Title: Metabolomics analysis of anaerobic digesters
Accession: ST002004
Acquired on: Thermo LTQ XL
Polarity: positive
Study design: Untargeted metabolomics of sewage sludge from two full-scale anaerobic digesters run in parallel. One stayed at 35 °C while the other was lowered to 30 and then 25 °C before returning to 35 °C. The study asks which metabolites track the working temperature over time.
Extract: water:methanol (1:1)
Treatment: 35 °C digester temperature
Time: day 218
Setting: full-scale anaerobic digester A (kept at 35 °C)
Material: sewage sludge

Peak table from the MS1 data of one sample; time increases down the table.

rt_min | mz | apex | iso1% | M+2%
10.06 | 326.066 | 1.6e4 | - | -
10.06 | 286.254 | 1.6e4 | - | -
10.06 | 401.036 | 1.5e4 | - | -
10.06 | 144.101 | 1.4e4 | - | -
10.06 | 286.135 | 1.1e4 | - | -
10.07 | 286.106 | 5.4e4 | - | -
10.07 | 320.086 | 5.1e4 | - | -
10.07 | 361.121 | 1.6e4 | - | -
10.07 | 502.372 | 1.2e4 | - | -
10.09 | 288.110 | 2.9e5 | - | -
10.09 | 303.085 | 6.5e4 | - | -
10.09 | 286.120 | 5.6e4 | - | -
10.09 | 286.128 | 2.4e4 | - | -
10.09 | 320.012 | 1.2e4 | - | -
10.10 | 242.087 | 3.1e4 | - | -
10.10 | 458.347 | 1.4e4 | - | -
10.10 | 89.071 | 1.2e4 | - | -
10.10 | 77.071 | 1.1e4 | - | -
10.10 | 194.596 | 9.5e3 | - | -
10.12 | 303.104 | 1.3e4 | - | -
10.13 | 165.109 | 2.4e5 | - | -
10.13 | 229.154 | 1.7e4 | - | -
10.13 | 274.274 | 1.3e4 | - | -
10.15 | 164.106 | 4.7e4 | - | -
10.15 | 303.081 | 2.8e4 | - | -
10.15 | 342.027 | 2.3e4 | - | -
10.15 | 289.113 | 2.3e4 | - | -
10.15 | 414.321 | 1.9e4 | - | -
10.16 | 60.044 | 3.5e5 | - | -
10.16 | 164.116 | 3.5e4 | - | -
10.16 | 277.052 | 3.1e4 | - | -
10.16 | 285.973 | 1.5e4 | - | -
10.16 | 222.112 | 1.1e4 | - | -
10.18 | 79.989 | 3.4e5 | - | -
10.18 | 570.163 | 5.4e4 | - | -
10.18 | 164.103 | 3.3e4 | - | -
10.18 | 118.084 | 9.0e3 | - | -
10.19 | 341.023 | 3.4e5 | - | -
10.19 | 643.084 | 2.3e4 | - | -
10.21 | 146.099 | 1.3e4 | - | -
10.21 | 167.110 | 1.3e4 | - | -
10.22 | 116.070 | 3.5e5 | - | -
10.22 | 449.216 | 1.8e5 | - | -
10.22 | 268.097 | 3.9e4 | - | -
10.22 | 451.213 | 1.9e4 | - | -
10.22 | 331.171 | 1.4e4 | - | -
10.22 | 286.137 | 1.3e4 | - | -
10.22 | 450.214 | 1.2e4 | - | -
10.24 | 401.177 | 7.6e4 | 14 | -
10.24 | 263.178 | 6.0e4 | - | -
10.24 | 571.219 | 2.4e4 | - | -
10.24 | 309.098 | 1.9e4 | - | -
10.24 | 343.022 | 1.8e4 | - | -
10.24 | 378.979 | 1.6e4 | - | -
10.24 | 571.165 | 1.6e4 | - | -
10.25 | 164.119 | 2.5e4 | - | -
10.25 | 165.107 | 1.8e4 | - | -
10.25 | 431.205 | 1.1e4 | - | -
10.25 | 199.180 | 9.3e3 | - | -
10.26 | 281.189 | 4.8e4 | - | -
10.28 | 60.044 | 3.4e5 | - | -
10.28 | 64.015 | 3.3e5 | - | -
10.28 | 164.118 | 2.0e4 | - | -
10.28 | 204.141 | 1.9e4 | - | -
10.28 | 266.157 | 1.1e4 | - | -
10.29 | 330.151 | 3.5e4 | - | -
10.29 | 226.122 | 2.7e4 | - | -
10.29 | 222.151 | 1.6e4 | - | -
10.29 | 466.623 | 1.3e4 | - | -
10.29 | 138.938 | 1.1e4 | - | -
10.31 | 192.141 | 7.6e4 | - | -
10.31 | 609.175 | 7.3e4 | 24 | -
10.31 | 158.996 | 5.1e4 | - | -
10.31 | 212.086 | 2.7e4 | - | -
10.31 | 268.082 | 1.9e4 | - | -
10.31 | 131.162 | 1.4e4 | - | -
10.31 | 70.065 | 1.1e4 | - | -
10.31 | 124.095 | 1.1e4 | - | -
10.31 | 479.275 | 9.0e3 | - | -
10.31 | 125.070 | 8.6e3 | - | -
10.32 | 176.139 | 1.7e5 | 6 | -
10.32 | 325.073 | 7.2e4 | - | -
10.32 | 136.940 | 5.8e4 | - | -
10.32 | 158.012 | 2.1e4 | - | -
10.32 | 114.091 | 1.4e4 | - | -
10.32 | 268.079 | 1.3e4 | - | -
10.32 | 447.640 | 9.4e3 | - | -
10.32 | 61.047 | 8.4e3 | - | -
10.32 | 302.305 | 8.3e3 | - | -
10.34 | 181.028 | 7.5e4 | - | -
10.34 | 170.128 | 3.2e4 | - | -
10.34 | 218.033 | 2.7e4 | - | -
10.34 | 553.208 | 2.4e4 | - | -
10.34 | 164.140 | 2.1e4 | - | -
10.34 | 450.223 | 1.4e4 | - | -
10.34 | 286.132 | 1.1e4 | - | -
10.34 | 278.955 | 1.0e4 | - | -
10.35 | 165.109 | 3.6e5 | 6 | -
10.35 | 123.091 | 2.0e5 | - | -
10.35 | 164.114 | 6.9e4 | - | -
10.35 | 178.125 | 3.8e4 | - | -
10.35 | 164.116 | 3.2e4 | - | -
10.35 | 288.117 | 3.1e4 | - | -
10.35 | 150.094 | 1.8e4 | - | -
10.35 | 270.094 | 1.1e4 | - | -
10.35 | 384.082 | 1.1e4 | - | -
10.35 | 286.044 | 9.1e3 | - | -
10.37 | 164.106 | 8.3e4 | - | -
10.37 | 246.206 | 3.5e4 | - | -
10.37 | 242.087 | 2.8e4 | - | -
10.37 | 450.218 | 2.1e4 | - | -
10.37 | 286.128 | 1.7e4 | - | -
10.37 | 611.171 | 1.5e4 | - | -
10.37 | 164.123 | 1.3e4 | - | -
10.37 | 601.189 | 1.2e4 | - | -
10.38 | 140.001 | 9.7e4 | - | -
10.38 | 219.017 | 4.0e4 | - | -
10.38 | 363.005 | 2.5e4 | - | -
10.38 | 196.952 | 2.4e4 | - | -
10.38 | 132.102 | 2.3e4 | - | -
10.38 | 199.039 | 1.8e4 | - | -
10.38 | 183.047 | 1.5e4 | - | -
10.38 | 104.107 | 1.2e4 | - | -
10.38 | 594.198 | 1.1e4 | - | -
10.40 | 286.107 | 5.4e4 | - | -
10.40 | 81.987 | 2.6e4 | - | -
10.40 | 269.101 | 1.5e4 | - | -
10.40 | 260.044 | 1.2e4 | - | -
10.40 | 402.046 | 8.4e3 | - | -
10.41 | 297.159 | 3.5e5 | 5 | -
10.43 | 541.166 | 3.4e4 | - | -
10.43 | 254.156 | 7.5e3 | - | -
10.44 | 546.193 | 1.5e5 | 16 | -
10.44 | 90.055 | 7.3e4 | - | -
10.44 | 186.995 | 6.3e4 | - | -
10.44 | 515.160 | 2.8e4 | - | -
10.44 | 524.211 | 2.4e4 | - | -
10.44 | 239.121 | 2.3e4 | - | -
10.44 | 239.088 | 2.2e4 | - | -
10.44 | 427.146 | 2.1e4 | - | -
10.44 | 239.091 | 2.0e4 | - | -
10.46 | 499.186 | 1.6e5 | 12 | -
10.46 | 477.204 | 1.4e5 | 15 | -
10.46 | 261.081 | 7.0e4 | - | -
10.46 | 240.105 | 6.2e4 | - | -
10.46 | 261.095 | 5.9e4 | - | -
10.46 | 563.148 | 2.4e4 | - | -
10.47 | 299.043 | 1.6e5 | - | -
10.47 | 263.083 | 1.5e5 | - | -
10.47 | 240.103 | 4.6e4 | - | -
10.47 | 261.075 | 2.3e4 | - | -
10.47 | 419.276 | 2.2e4 | - | -
10.49 | 310.092 | 2.5e5 | 8 | -
10.49 | 325.049 | 2.4e5 | 7 | 8
10.49 | 568.175 | 1.1e5 | 29 | -
10.49 | 325.073 | 5.5e4 | - | -
10.49 | 594.206 | 3.3e4 | - | -
10.49 | 146.094 | 1.9e4 | - | -
10.49 | 268.188 | 1.6e4 | - | -
10.50 | 140.068 | 1.4e5 | - | -
10.50 | 308.087 | 4.4e4 | - | -
10.50 | 595.197 | 1.8e4 | - | -
10.52 | 239.118 | 2.9e4 | - | -
10.52 | 590.158 | 2.7e4 | - | -
10.53 | 106.971 | 1.5e4 | - | -
10.54 | 239.110 | 2.0e5 | - | -
10.54 | 239.102 | 1.0e5 | - | -
10.54 | 347.031 | 7.8e4 | - | -
10.54 | 308.101 | 7.2e4 | - | -
10.54 | 521.168 | 6.6e4 | - | -
10.54 | 268.097 | 3.9e4 | - | -
10.54 | 134.018 | 3.8e4 | - | -
10.54 | 239.115 | 3.8e4 | - | -
10.54 | 263.092 | 3.2e4 | - | -
10.54 | 341.028 | 3.2e4 | - | -
10.54 | 298.025 | 2.4e4 | - | -
10.54 | 180.987 | 1.7e4 | - | -
10.54 | 707.157 | 1.5e4 | - | -
10.56 | 186.990 | 6.0e4 | - | -
10.56 | 543.150 | 5.7e4 | - | -
10.56 | 625.153 | 4.0e4 | - | -
10.56 | 381.047 | 3.5e4 | - | -
10.56 | 332.074 | 3.5e4 | - | -
10.56 | 105.007 | 3.0e4 | - | -
10.56 | 448.079 | 3.0e4 | - | -
10.57 | 186.992 | 9.1e4 | - | -
10.57 | 261.083 | 6.9e4 | - | -
10.57 | 104.982 | 2.9e4 | - | -
10.57 | 460.118 | 2.2e4 | - | -
10.57 | 583.123 | 1.4e4 | - | -
10.59 | 104.985 | 3.5e4 | - | -
10.59 | 186.984 | 3.2e4 | - | -
10.59 | 104.978 | 2.6e4 | - | -
10.59 | 262.084 | 2.2e4 | - | -
10.60 | 447.076 | 2.2e5 | - | -
10.60 | 529.078 | 1.1e5 | - | -
10.60 | 501.119 | 2.1e4 | - | -
10.60 | 66.149 | 2.0e4 | - | -
10.62 | 82.026 | 9.4e4 | - | -
10.62 | 611.082 | 7.4e4 | - | -
10.62 | 369.014 | 3.6e4 | - | -
10.62 | 187.007 | 2.9e4 | - | -
10.62 | 693.087 | 2.7e4 | - | -
10.62 | 530.981 | 2.0e4 | - | -
10.66 | 82.945 | 4.2e4 | - | -
10.66 | 62.981 | 2.2e4 | - | -
10.66 | 330.059 | 1.7e4 | - | -
10.68 | 186.921 | 3.5e4 | - | -
10.68 | 326.957 | 3.2e4 | - | -
10.68 | 268.871 | 1.9e4 | - | -
10.68 | 658.091 | 1.9e4 | - | -
10.69 | 597.010 | 1.3e5 | - | -
10.69 | 80.948 | 1.1e5 | - | -
10.69 | 104.961 | 9.8e4 | - | -
10.69 | 679.014 | 6.1e4 | - | -
10.69 | 271.002 | 5.1e4 | - | -
10.69 | 226.988 | 4.6e4 | - | -
10.69 | 516.010 | 3.1e4 | - | -
10.69 | 414.077 | 2.3e4 | - | -
10.69 | 451.018 | 2.1e4 | - | -
10.69 | 530.082 | 1.8e4 | - | -
10.69 | 93.809 | 1.7e4 | - | -
10.69 | 104.973 | 1.5e4 | - | -
10.69 | 105.014 | 1.3e4 | - | -
10.70 | 186.992 | 1.4e5 | - | -
10.70 | 104.982 | 3.6e4 | - | -
10.72 | 105.011 | 1.6e4 | - | -
10.73 | 268.991 | 5.6e4 | - | -
10.73 | 268.988 | 3.4e4 | - | -
10.73 | 246.951 | 3.2e4 | - | -
10.75 | 426.987 | 3.3e4 | - | -
10.75 | 598.014 | 2.5e4 | - | -
10.75 | 194.594 | 1.6e4 | - | -
10.76 | 146.018 | 2.9e5 | - | -
10.76 | 286.118 | 5.2e4 | - | -
10.76 | 166.016 | 5.0e4 | - | -
10.76 | 164.128 | 3.0e4 | - | -
10.76 | 283.048 | 2.6e4 | - | -
10.76 | 353.005 | 2.2e4 | - | -
10.76 | 167.018 | 2.2e4 | - | -
10.78 | 515.007 | 2.8e5 | - | -
10.78 | 284.972 | 2.1e5 | - | -
10.78 | 448.978 | 3.9e4 | - | -
10.78 | 292.959 | 2.9e4 | - | -
10.78 | 65.012 | 2.5e4 | - | -
10.78 | 61.310 | 2.2e4 | - | -
10.78 | 374.963 | 2.2e4 | - | -
10.78 | 490.963 | 2.2e4 | - | -
10.78 | 180.987 | 1.8e4 | - | -
10.79 | 186.998 | 2.0e5 | - | -
10.79 | 186.991 | 1.4e5 | - | -
10.79 | 269.005 | 8.2e4 | - | -
10.79 | 366.975 | 8.0e4 | - | -
10.79 | 325.073 | 3.6e4 | - | -
10.79 | 165.016 | 3.3e4 | - | -
10.79 | 165.010 | 2.4e4 | - | -
10.79 | 311.095 | 2.0e4 | - | -
10.81 | 268.992 | 5.3e4 | - | -
10.81 | 106.996 | 3.8e4 | - | -
10.82 | 269.006 | 3.9e4 | - | -
10.83 | 287.116 | 8.6e4 | - | -
10.83 | 408.960 | 3.1e4 | - | -
10.83 | 187.006 | 2.4e4 | - | -
10.83 | 658.090 | 2.2e4 | - | -
10.86 | 244.954 | 9.9e4 | - | -
10.86 | 331.081 | 7.0e4 | - | -
10.86 | 162.950 | 5.9e4 | - | -
10.86 | 268.993 | 4.6e4 | - | -
10.86 | 105.000 | 2.9e4 | - | -
10.86 | 392.094 | 2.6e4 | - | -
10.86 | 366.055 | 1.5e4 | - | -
10.86 | 106.045 | 1.5e4 | - | -
10.88 | 410.930 | 3.5e4 | - | -
10.88 | 187.032 | 1.8e4 | - | -
10.88 | 156.042 | 1.5e4 | - | -
10.88 | 194.595 | 1.4e4 | - | -
10.89 | 164.920 | 2.4e5 | - | -
10.89 | 347.032 | 3.4e4 | - | -
10.89 | 492.932 | 2.5e4 | - | -
10.89 | 203.972 | 1.9e4 | - | -
10.89 | 158.912 | 1.4e4 | - | -
10.91 | 142.938 | 2.6e5 | - | -
10.91 | 246.923 | 1.3e5 | - | -
10.91 | 328.926 | 9.8e4 | - | -
10.91 | 331.081 | 6.9e4 | - | -
10.91 | 134.117 | 3.0e4 | - | -
10.91 | 158.996 | 1.9e4 | - | -
10.91 | 262.897 | 1.3e4 | - | -
10.91 | 107.966 | 1.3e4 | - | -
10.92 | 594.204 | 3.4e4 | - | -
10.92 | 268.978 | 2.3e4 | - | -
10.92 | 495.086 | 2.2e4 | - | -
10.94 | 258.131 | 7.6e4 | - | -
10.94 | 222.005 | 3.8e4 | - | -
10.94 | 183.965 | 1.4e4 | - | -
10.94 | 99.360 | 1.3e4 | - | -
10.95 | 308.088 | 4.5e4 | - | -
10.95 | 311.095 | 3.0e4 | - | -
10.95 | 65.012 | 2.0e4 | - | -
10.95 | 330.058 | 1.9e4 | - | -
10.95 | 198.185 | 1.8e4 | - | -
10.95 | 186.958 | 1.5e4 | - | -
10.95 | 325.068 | 1.5e4 | - | -
10.97 | 390.099 | 3.2e5 | - | -
10.97 | 128.953 | 3.6e4 | - | -
10.97 | 490.963 | 1.5e4 | - | -
10.97 | 530.981 | 1.5e4 | - | -
10.98 | 443.628 | 3.5e4 | - | -
10.98 | 308.078 | 1.7e4 | - | -
10.98 | 568.176 | 1.3e4 | - | -
10.98 | 114.091 | 1.1e4 | - | -
10.99 | 494.083 | 1.4e5 | - | -
10.99 | 576.086 | 5.2e4 | - | -
10.99 | 414.077 | 2.8e4 | - | -
10.99 | 535.085 | 2.1e4 | - | -
11.01 | 524.624 | 3.8e4 | 46 | -
11.01 | 453.082 | 3.6e4 | - | -
11.01 | 484.123 | 3.0e4 | - | -
11.01 | 173.078 | 9.4e3 | - | -
11.02 | 308.086 | 3.9e4 | - | -
11.02 | 308.105 | 2.9e4 | - | -
11.02 | 453.633 | 2.6e4 | - | -
11.02 | 375.250 | 2.4e4 | - | -
11.02 | 194.595 | 1.2e4 | - | -
11.02 | 444.627 | 1.0e4 | - | -
11.04 | 412.582 | 4.9e4 | - | -
11.04 | 62.060 | 2.5e4 | - | -
11.04 | 122.964 | 2.5e4 | - | -
11.04 | 180.894 | 2.0e4 | - | -
11.04 | 535.586 | 1.5e4 | - | -
11.05 | 412.081 | 3.2e5 | 13 | -
11.05 | 332.074 | 5.5e4 | - | -
11.05 | 62.981 | 2.2e4 | - | -
11.05 | 565.625 | 1.6e4 | - | -
11.05 | 121.969 | 1.1e4 | - | -
11.07 | 326.067 | 4.0e4 | - | -
11.07 | 391.103 | 3.4e4 | - | -
11.07 | 464.126 | 3.0e4 | - | -
11.07 | 106.971 | 2.1e4 | - | -
11.08 | 187.000 | 7.2e4 | - | -
11.08 | 371.079 | 3.3e4 | - | -
11.08 | 268.992 | 2.9e4 | - | -
11.08 | 121.974 | 2.4e4 | - | -
11.08 | 286.970 | 1.3e4 | - | -
11.08 | 101.071 | 1.2e4 | - | -
11.10 | 450.649 | 8.8e4 | 36 | -
11.10 | 331.081 | 6.3e4 | - | -
11.10 | 451.615 | 2.0e4 | - | -
11.10 | 164.127 | 1.1e4 | - | -
11.11 | 483.621 | 7.3e4 | - | -
11.11 | 594.203 | 5.9e4 | - | -
11.11 | 615.184 | 4.6e4 | - | -
11.11 | 178.125 | 3.7e4 | - | -
11.11 | 288.117 | 3.1e4 | - | -
11.11 | 472.629 | 1.7e4 | - | -
11.11 | 260.927 | 1.7e4 | - | -
11.11 | 73.707 | 1.0e4 | - | -
11.13 | 309.099 | 3.6e5 | 11 | -
11.13 | 463.626 | 5.2e4 | - | -
11.13 | 464.621 | 1.5e4 | - | -
11.13 | 262.897 | 1.2e4 | - | -
11.14 | 452.635 | 7.1e4 | 52 | -
11.14 | 74.096 | 4.4e4 | - | -
11.14 | 326.068 | 3.7e4 | - | -
11.14 | 586.182 | 2.0e4 | - | -
11.14 | 452.147 | 1.3e4 | - | -
11.14 | 459.138 | 1.3e4 | - | -
11.16 | 451.151 | 5.0e4 | - | -
11.16 | 597.172 | 4.5e4 | - | -
11.16 | 310.099 | 3.8e4 | - | -
11.16 | 106.971 | 2.7e4 | - | -
11.16 | 392.095 | 2.6e4 | - | -
11.16 | 330.063 | 2.5e4 | - | -
11.16 | 164.113 | 2.2e4 | - | -
11.16 | 186.987 | 2.0e4 | - | -
11.16 | 203.972 | 2.0e4 | - | -
11.16 | 173.788 | 1.8e4 | - | -
11.17 | 593.201 | 3.1e5 | 19 | 13
11.17 | 60.044 | 2.8e5 | - | -
11.17 | 287.116 | 1.8e5 | - | -
11.17 | 609.175 | 3.7e4 | - | -
11.17 | 82.945 | 2.9e4 | - | -
11.17 | 286.122 | 2.5e4 | - | -
11.17 | 286.105 | 2.3e4 | - | -
11.17 | 120.101 | 1.8e4 | - | -
11.18 | 419.277 | 2.6e4 | - | -
11.20 | 262.981 | 1.1e5 | - | -
11.20 | 64.023 | 1.5e4 | - | -
11.20 | 187.006 | 1.1e4 | - | -
11.20 | 173.078 | 9.0e3 | - | -
11.21 | 104.995 | 5.5e4 | - | -
11.21 | 115.086 | 1.7e4 | - | -
11.21 | 120.065 | 1.3e4 | - | -
11.23 | 60.044 | 3.4e5 | - | -
11.23 | 368.051 | 1.2e4 | - | -
11.24 | 331.077 | 2.2e4 | - | -
11.24 | 106.086 | 2.1e4 | - | -
11.26 | 344.984 | 8.8e4 | - | -
11.26 | 201.026 | 1.9e4 | - | -
11.27 | 204.967 | 2.0e4 | - | -
